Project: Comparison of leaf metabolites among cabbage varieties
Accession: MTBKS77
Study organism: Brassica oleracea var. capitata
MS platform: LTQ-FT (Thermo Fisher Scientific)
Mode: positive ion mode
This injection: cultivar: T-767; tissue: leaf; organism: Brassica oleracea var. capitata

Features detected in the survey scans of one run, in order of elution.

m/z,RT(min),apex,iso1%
253.126,12.79,5.3e4,-
235.180,12.90,1.7e5,-
342.140,12.93,6.9e4,-
508.148,13.56,4.1e4,-
266.232,13.60,4.0e4,-
325.139,13.69,4.8e5,15
325.136,13.69,9.6e4,-
325.132,13.69,6.2e4,-
235.180,13.75,1.7e5,-
377.041,13.75,5.7e4,-
469.353,13.80,5.2e4,-
376.029,13.80,4.6e4,-
235.180,14.02,1.8e5,-
266.232,14.34,3.8e4,-
236.184,14.45,4.1e4,-
412.196,14.48,1.3e5,-
506.186,14.48,5.1e4,-
377.041,14.52,5.6e4,-
207.112,14.60,1.2e5,20
609.256,14.60,6.8e4,-
166.087,14.60,6.6e4,-
609.270,14.60,5.8e4,-
311.142,14.63,1.8e5,-
166.084,14.63,1.1e5,13
311.140,14.63,3.8e4,-
207.113,14.67,1.0e6,9
166.086,14.67,6.6e5,5
207.110,14.67,1.7e5,14
166.085,14.67,9.7e4,15
1266.771,14.67,4.5e4,101
630.141,14.70,5.6e4,-
379.038,14.70,4.9e4,24
166.086,14.76,1.2e5,-
471.103,14.81,5.7e5,23
471.097,14.81,8.6e4,-
471.089,14.81,8.1e4,19
482.089,14.84,7.9e4,-
385.106,14.87,5.7e4,-
266.232,14.87,4.6e4,-
235.180,15.01,2.0e5,-
536.197,15.01,4.2e4,-
442.207,15.04,2.8e5,29
442.202,15.04,4.1e4,-
442.194,15.04,3.8e4,35
220.118,15.09,5.1e4,-
354.076,15.14,6.5e4,-
377.041,15.14,6.2e4,-
354.078,15.23,2.2e5,-
354.070,15.23,3.7e4,-
235.180,15.40,2.2e5,-
503.187,15.40,5.0e4,-
472.217,15.44,2.5e5,19
377.041,15.50,6.6e4,-
235.180,15.56,2.3e5,20
789.208,15.56,6.5e4,-
485.119,15.71,2.3e5,15
1119.724,15.74,1.1e5,-
469.353,15.74,3.8e4,-
810.916,15.78,1.7e5,49
380.032,15.78,1.0e5,19
540.612,15.81,4.8e4,-
256.175,15.96,6.3e4,-
773.213,16.11,1.1e5,-
1118.721,16.21,1.3e5,-
236.184,16.24,4.6e4,-
235.180,16.46,2.4e5,-
448.193,16.46,8.1e4,-
355.102,16.60,5.0e5,17
355.099,16.60,1.0e5,-
355.094,16.60,6.9e4,15
726.223,16.60,5.5e4,-
378.035,16.66,3.5e5,-
810.397,16.69,4.5e4,-
380.032,16.78,1.1e5,-
540.946,16.78,4.1e4,-
236.184,16.81,5.2e4,-
379.038,16.84,5.4e4,-
810.373,16.84,4.1e4,83
810.414,16.88,1.9e5,-
609.291,16.88,3.7e4,-
378.031,16.91,6.8e4,-
1123.676,16.99,4.9e4,62
205.093,16.99,3.7e4,-
206.100,17.02,4.5e4,-
205.097,17.05,6.4e5,9
205.094,17.05,1.3e5,-
246.123,17.08,3.1e5,16
235.180,17.08,2.4e5,-
205.096,17.08,1.7e5,-
246.122,17.08,9.5e4,-
246.119,17.08,4.9e4,-
653.158,17.14,3.2e5,24
670.184,17.14,1.2e5,-
653.131,17.14,4.1e4,-
466.095,17.22,9.7e5,17
369.111,17.22,8.1e5,16
817.173,17.22,4.1e5,32
1101.695,17.22,2.6e5,58
369.108,17.22,1.8e5,-
449.068,17.22,1.7e5,13
